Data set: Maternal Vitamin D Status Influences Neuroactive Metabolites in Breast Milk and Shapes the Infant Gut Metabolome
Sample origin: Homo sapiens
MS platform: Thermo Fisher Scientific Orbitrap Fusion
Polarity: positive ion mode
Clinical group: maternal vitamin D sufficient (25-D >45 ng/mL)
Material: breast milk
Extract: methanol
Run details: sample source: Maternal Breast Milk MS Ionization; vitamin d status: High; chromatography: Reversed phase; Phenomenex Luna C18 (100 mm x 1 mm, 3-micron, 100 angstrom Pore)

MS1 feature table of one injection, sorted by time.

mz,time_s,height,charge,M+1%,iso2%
541.140,193,7.3e4,1,54,-
220.539,193,4.1e4,-,-,-
200.044,193,2.4e4,-,-,-
362.599,194,1.5e4,-,-,-
123.044,195,2.0e4,-,-,-
183.085,195,1.2e4,-,-,-
190.020,196,2.7e4,-,-,-
370.585,196,6.9e4,-,-,-
524.197,196,5.7e4,1,30,-
136.076,196,3.7e4,-,-,-
541.642,196,3.1e4,-,-,-
434.301,196,1.3e4,-,-,-
186.956,196,7.1e4,-,-,-
369.585,196,1.3e4,-,-,-
259.104,197,2.8e4,-,-,-
533.154,198,2.2e4,2,44,-
542.643,198,1.9e4,2,79,-
210.533,198,5.2e4,-,-,-
165.055,198,3.0e4,-,-,-
158.961,200,6.3e4,-,-,-
369.319,200,1.3e4,-,-,-
169.052,200,1.2e4,-,-,-
182.034,200,1.3e4,-,-,-
219.538,201,1.8e4,-,-,-
487.037,202,1.2e4,-,-,-
371.332,203,7.4e4,-,-,-
369.086,203,2.1e4,-,-,-
371.300,204,8.6e4,1,23,-
371.292,204,2.2e4,-,-,-
332.562,205,2.1e4,-,-,-
169.052,206,1.2e4,-,-,-
433.174,207,1.2e4,-,-,-
404.345,207,1.2e4,-,-,-
166.072,207,1.3e4,-,-,-
474.218,209,5.4e4,-,-,-
371.336,209,4.1e4,-,-,-
371.343,209,2.0e4,-,-,-
133.105,210,1.6e4,-,-,-
371.296,213,2.9e4,-,-,-
371.264,213,1.9e4,-,-,-
371.300,213,7.3e4,1,26,-
309.962,213,1.7e4,-,-,-
376.145,213,1.4e4,-,-,-
292.954,213,1.9e4,-,-,-
475.221,214,1.2e4,-,-,-
226.056,214,2.3e4,-,-,-
372.304,215,1.9e4,-,-,-
287.052,216,2.6e4,-,-,-
111.008,216,2.2e4,-,-,-
637.153,216,1.6e4,-,-,-
129.018,216,1.1e5,-,-,-
175.024,216,7.5e4,-,-,-
588.061,216,6.9e4,-,-,-
147.029,216,6.9e4,-,-,-
287.980,216,5.6e4,-,-,-
210.061,216,5.5e4,-,-,-
589.068,216,5.2e4,-,-,-
139.003,216,5.1e4,-,-,-
201.956,216,2.8e4,-,-,-
289.980,216,2.6e4,-,-,-
472.165,216,2.5e4,-,-,-
544.071,216,2.4e4,-,-,-
292.959,216,2.3e4,-,-,-
230.990,216,2.0e4,-,-,-
502.409,216,1.5e4,-,-,-
264.964,216,1.3e4,-,-,-
242.982,217,4.1e4,-,-,-
157.013,218,4.5e4,-,-,-
215.016,218,3.2e4,-,-,-
371.287,218,1.3e4,-,-,-
437.972,219,7.4e4,1,21,-
193.034,220,5.1e4,-,-,-
219.966,220,3.5e4,-,-,-
169.052,220,1.4e4,-,-,-
289.956,221,1.8e4,-,-,-
458.110,222,1.2e4,-,-,-
372.301,222,1.6e4,-,-,-
371.228,222,1.5e4,-,-,-
591.069,224,2.6e4,-,-,-
208.064,224,3.7e4,-,-,-
369.319,227,1.3e4,-,-,-
372.301,227,1.7e4,-,-,-
434.300,228,1.2e4,-,-,-
109.065,232,1.4e4,-,-,-
371.364,232,1.9e4,-,-,-
371.301,233,7.4e4,-,-,-
427.361,233,1.9e4,-,-,-
171.102,236,2.3e4,-,-,-
371.284,236,1.2e4,-,-,-
371.301,238,6.8e4,-,-,-
372.303,239,1.7e4,-,-,-
169.052,239,1.4e4,-,-,-
587.192,239,1.3e4,-,-,-
209.094,241,1.3e4,-,-,-
404.345,241,1.6e4,-,-,-
245.077,241,1.4e4,-,-,-
371.402,241,1.2e4,-,-,-
113.035,241,2.3e4,-,-,-
371.369,244,1.2e4,-,-,-
369.319,246,1.4e4,-,-,-
404.345,246,1.3e4,-,-,-
371.340,247,2.4e4,-,-,-
371.230,247,1.4e4,-,-,-
434.301,247,1.2e4,-,-,-
169.052,249,1.5e4,-,-,-
371.401,251,1.5e4,-,-,-
371.337,251,4.0e4,-,-,-
267.159,251,1.3e4,-,-,-
371.363,252,1.8e4,-,-,-
369.319,254,1.3e4,-,-,-
189.112,254,1.2e4,-,-,-
371.344,256,1.6e4,-,-,-
152.016,257,1.5e4,-,-,-
371.300,257,7.4e4,1,26,-
284.266,258,1.5e4,-,-,-
371.263,259,2.2e4,-,-,-
308.215,260,3.5e4,-,-,-
371.301,263,8.5e4,-,-,-
371.284,263,1.2e4,-,-,-
257.100,264,1.5e4,-,-,-
371.229,264,1.3e4,-,-,-
299.062,265,1.7e4,-,-,-
404.345,265,1.2e4,-,-,-
372.304,265,2.1e4,-,-,-
446.119,266,1.9e4,-,-,-
169.052,266,1.3e4,-,-,-
201.112,267,1.3e4,-,-,-
371.264,269,2.2e4,-,-,-
434.301,270,1.2e4,-,-,-
371.364,271,1.9e4,-,-,-
372.302,272,1.8e4,-,-,-
646.227,273,1.1e5,-,-,-
151.024,273,1.5e4,-,-,-
194.081,273,1.2e4,-,-,-
371.401,274,1.2e4,-,-,-
371.293,275,2.1e4,-,-,-
636.720,276,1.8e4,2,59,-
371.301,276,7.1e4,1,26,-
647.229,276,1.8e4,-,-,-
292.103,276,1.5e4,-,-,-
371.263,277,1.5e4,-,-,-
371.348,278,1.2e4,-,-,-
371.368,279,1.7e4,-,-,-
371.364,281,2.2e4,-,-,-
371.259,281,1.3e4,-,-,-
434.301,282,1.3e4,-,-,-
371.400,283,1.4e4,-,-,-
371.301,284,8.7e4,1,25,-
371.288,284,1.3e4,-,-,-
404.345,286,1.2e4,-,-,-
406.325,287,1.2e4,-,-,-
268.104,288,1.5e4,-,-,-
169.052,289,1.3e4,-,-,-
131.070,290,1.2e4,-,-,-
372.303,293,2.0e4,-,-,-
151.112,293,1.9e4,-,-,-
428.891,295,2.3e4,-,-,-
371.366,295,1.5e4,-,-,-
371.285,296,1.5e4,-,-,-
371.348,296,1.3e4,-,-,-
434.301,297,1.2e4,-,-,-
181.069,298,2.1e4,-,-,-
159.102,298,1.3e4,-,-,-
369.319,299,1.3e4,-,-,-
371.261,302,1.8e4,-,-,-
223.116,302,1.4e4,-,-,-
372.303,303,2.2e4,-,-,-
371.289,303,2.1e4,-,-,-
427.361,303,2.1e4,-,-,-
146.938,304,1.4e4,-,-,-
167.143,304,1.4e4,-,-,-
167.070,305,1.3e4,-,-,-
371.228,305,1.2e4,-,-,-
371.293,305,2.3e4,-,-,-
136.953,306,4.2e4,-,-,-
371.284,306,1.5e4,-,-,-
328.011,307,1.3e4,-,-,-
169.052,308,1.4e4,-,-,-
371.265,308,1.7e4,-,-,-
372.304,309,2.1e4,-,-,-
371.367,310,1.9e4,-,-,-
404.345,311,1.4e4,-,-,-
171.065,312,1.6e4,-,-,-
371.353,312,1.2e4,-,-,-
371.336,313,3.8e4,-,-,-
371.344,313,1.5e4,-,-,-
186.131,313,1.5e4,-,-,-
433.019,313,1.8e4,-,-,-
153.055,313,1.4e4,-,-,-
175.096,314,1.3e4,-,-,-
406.324,316,1.2e4,-,-,-
135.080,317,1.2e4,-,-,-
229.143,318,1.5e4,-,-,-
148.039,318,1.3e4,-,-,-
371.301,319,8.7e4,1,25,-
520.138,319,1.6e4,-,-,-
195.102,319,1.9e4,-,-,-
371.399,321,1.3e4,-,-,-
255.123,321,1.2e4,-,-,-
371.229,321,1.4e4,-,-,-
267.268,322,2.0e4,-,-,-
181.159,322,1.4e4,-,-,-
371.285,323,1.9e4,-,-,-
371.349,323,1.5e4,-,-,-
393.290,323,1.3e4,-,-,-
371.267,325,1.5e4,-,-,-
371.300,325,8.9e4,-,-,-
434.301,325,1.2e4,-,-,-
434.882,327,1.6e4,-,-,-
309.209,328,2.1e4,-,-,-
402.297,329,1.5e4,-,-,-
150.044,330,1.8e4,-,-,-
191.039,331,1.3e4,-,-,-
371.264,332,2.2e4,-,-,-
371.361,332,1.2e4,-,-,-
371.300,333,7.5e4,-,-,-
372.303,337,2.1e4,-,-,-
111.081,339,2.1e4,-,-,-
371.402,340,1.2e4,-,-,-
434.301,341,1.3e4,-,-,-
290.201,342,1.3e4,-,-,-
169.052,342,1.3e4,-,-,-
140.071,342,1.2e4,-,-,-
333.300,343,1.4e4,-,-,-
371.228,343,1.4e4,-,-,-
135.117,343,1.2e4,-,-,-
371.329,344,1.0e5,-,-,-
371.300,346,7.1e4,-,-,-
371.362,348,1.4e4,-,-,-
225.091,348,1.3e4,-,-,-
371.264,349,1.9e4,-,-,-
404.345,350,1.2e4,-,-,-
371.402,350,1.2e4,-,-,-
371.303,351,4.2e4,-,-,-
214.107,351,1.3e4,-,-,-
371.344,353,1.5e4,-,-,-
434.301,355,1.2e4,-,-,-
161.970,356,4.0e4,-,-,-
371.344,356,1.6e4,-,-,-
168.055,358,2.1e4,-,-,-
371.301,358,8.5e4,1,27,-
371.293,359,1.9e4,-,-,-
153.066,361,5.1e4,-,-,-
171.102,362,2.4e4,-,-,-
211.169,362,1.4e4,-,-,-
372.303,363,1.9e4,-,-,-
153.956,365,1.3e4,-,-,-
371.286,365,1.4e4,-,-,-
371.301,366,8.4e4,1,27,-
371.229,366,1.4e4,-,-,-
225.112,367,1.4e4,-,-,-
169.052,367,1.3e4,-,-,-
371.402,367,1.3e4,-,-,-
371.292,369,1.7e4,-,-,-
163.940,370,5.3e4,-,-,-
371.229,370,1.3e4,-,-,-
135.945,371,2.9e4,-,-,-
371.263,372,1.7e4,-,-,-
369.319,373,1.4e4,-,-,-
406.325,374,1.3e4,-,-,-
371.344,374,1.3e4,-,-,-
159.065,376,1.4e4,-,-,-
251.164,376,1.4e4,-,-,-
608.088,376,1.2e4,-,-,-
169.052,376,1.3e4,-,-,-
215.164,378,1.6e4,-,-,-
371.301,378,8.1e4,-,-,-
371.262,378,1.7e4,-,-,-
181.951,379,1.5e4,-,-,-
173.081,380,2.0e4,-,-,-
371.337,381,2.9e4,-,-,-
371.349,381,1.4e4,-,-,-
371.288,381,1.4e4,-,-,-
371.301,382,8.0e4,1,26,-
371.366,383,1.9e4,-,-,-
371.303,383,4.9e4,-,-,-
169.052,383,1.2e4,-,-,-
371.331,384,7.5e4,-,-,-
371.367,386,1.9e4,-,-,-
372.304,387,2.3e4,-,-,-
371.266,388,1.4e4,-,-,-
159.969,388,9.6e4,-,-,-
371.300,389,7.7e4,-,-,-
140.962,393,1.2e4,-,-,-
371.266,394,1.9e4,-,-,-
371.369,394,1.4e4,-,-,-
371.402,394,1.4e4,-,-,-
185.117,394,2.3e4,-,-,-
280.162,395,1.3e4,-,-,-
371.345,397,1.6e4,-,-,-
372.304,398,2.0e4,-,-,-
151.075,398,1.5e4,-,-,-
116.972,399,4.7e4,-,-,-
186.981,399,4.0e4,-,-,-
371.341,399,1.9e4,-,-,-
371.227,399,1.2e4,-,-,-
371.288,400,1.8e4,-,-,-
371.365,401,1.9e4,-,-,-
140.996,401,2.0e4,-,-,-
187.133,401,1.2e4,-,-,-
372.304,404,2.0e4,-,-,-
371.368,405,1.8e4,-,-,-
371.301,408,8.3e4,-,-,-
169.052,410,1.3e4,-,-,-
371.347,411,1.2e4,-,-,-
371.301,411,8.5e4,1,26,-
118.967,415,2.1e4,-,-,-
371.230,415,1.3e4,-,-,-
143.959,416,2.5e4,-,-,-
139.963,416,1.7e4,-,-,-
371.301,417,8.8e4,-,-,-
184.986,417,1.0e5,-,-,-
371.348,418,1.4e4,-,-,-
253.180,420,1.4e4,-,-,-
149.060,421,1.6e4,-,-,-
134.045,422,1.6e4,-,-,-
171.102,423,2.4e4,-,-,-
163.965,424,1.9e4,-,-,-
371.369,424,1.4e4,-,-,-
371.401,424,1.3e4,-,-,-
120.081,425,1.1e5,-,-,-
182.067,426,1.6e4,-,-,-
169.052,428,1.3e4,-,-,-
371.303,430,5.9e4,1,33,-
371.402,435,1.2e4,-,-,-
192.979,435,1.3e4,-,-,-
371.365,436,1.9e4,-,-,-
371.261,436,1.4e4,-,-,-
253.143,440,1.4e4,-,-,-
232.154,441,4.6e4,-,-,-
226.975,441,1.2e4,-,-,-
371.264,442,2.0e4,-,-,-
427.361,446,1.9e4,-,-,-
371.301,446,8.6e4,-,-,-
169.052,446,1.2e4,-,-,-
369.319,447,1.3e4,-,-,-
371.400,448,1.4e4,-,-,-
371.301,448,7.0e4,1,28,-
269.211,450,1.4e4,-,-,-
217.107,450,2.6e4,-,-,-
460.363,452,1.7e4,-,-,-
371.228,452,1.3e4,-,-,-
371.300,453,7.4e4,-,-,-
371.344,453,1.7e4,-,-,-
371.365,454,2.0e4,-,-,-
183.051,454,3.2e4,-,-,-
371.348,455,1.3e4,-,-,-
371.401,458,1.4e4,-,-,-
372.304,459,2.0e4,-,-,-
169.052,463,1.4e4,-,-,-
371.287,463,2.1e4,-,-,-
371.345,463,1.9e4,-,-,-
371.267,464,1.4e4,-,-,-
372.304,468,1.9e4,-,-,-
371.301,470,8.7e4,1,26,-
169.052,470,1.2e4,-,-,-
371.346,472,1.6e4,-,-,-
371.301,474,8.0e4,-,-,-
371.401,474,1.3e4,-,-,-
369.319,474,1.2e4,-,-,-
371.260,481,1.4e4,-,-,-
371.301,482,7.5e4,-,-,-
371.286,483,1.2e4,-,-,-
371.228,486,1.2e4,-,-,-
371.363,488,1.6e4,-,-,-
371.301,488,7.6e4,1,26,-
371.349,489,1.3e4,-,-,-
369.319,493,1.2e4,-,-,-
371.363,495,1.8e4,-,-,-
371.229,497,1.3e4,-,-,-
371.340,499,2.6e4,-,-,-
371.368,499,1.6e4,-,-,-
371.292,505,2.2e4,-,-,-
371.345,505,1.7e4,-,-,-
330.060,506,2.8e4,-,-,-
371.301,509,8.1e4,1,25,-
427.361,509,1.7e4,-,-,-
372.304,514,1.9e4,-,-,-
357.213,515,1.9e4,-,-,-
371.329,517,8.8e4,-,-,-
298.115,518,4.7e4,-,-,-
371.264,521,2.2e4,-,-,-
371.365,521,1.7e4,-,-,-
371.401,522,1.3e4,-,-,-
118.050,522,1.2e4,-,-,-
133.076,522,2.2e4,-,-,-
372.303,524,1.9e4,-,-,-
197.103,525,5.3e4,-,-,-
129.066,525,2.4e4,-,-,-
131.082,526,7.2e4,-,-,-
171.102,526,2.1e4,-,-,-
372.302,529,2.0e4,-,-,-
371.329,531,7.7e4,-,-,-
372.304,534,1.8e4,-,-,-
305.705,536,1.3e4,-,-,-
371.346,537,1.7e4,-,-,-
371.365,538,1.7e4,-,-,-
371.263,541,1.7e4,-,-,-
371.370,541,1.2e4,-,-,-
371.300,542,7.5e4,1,24,-
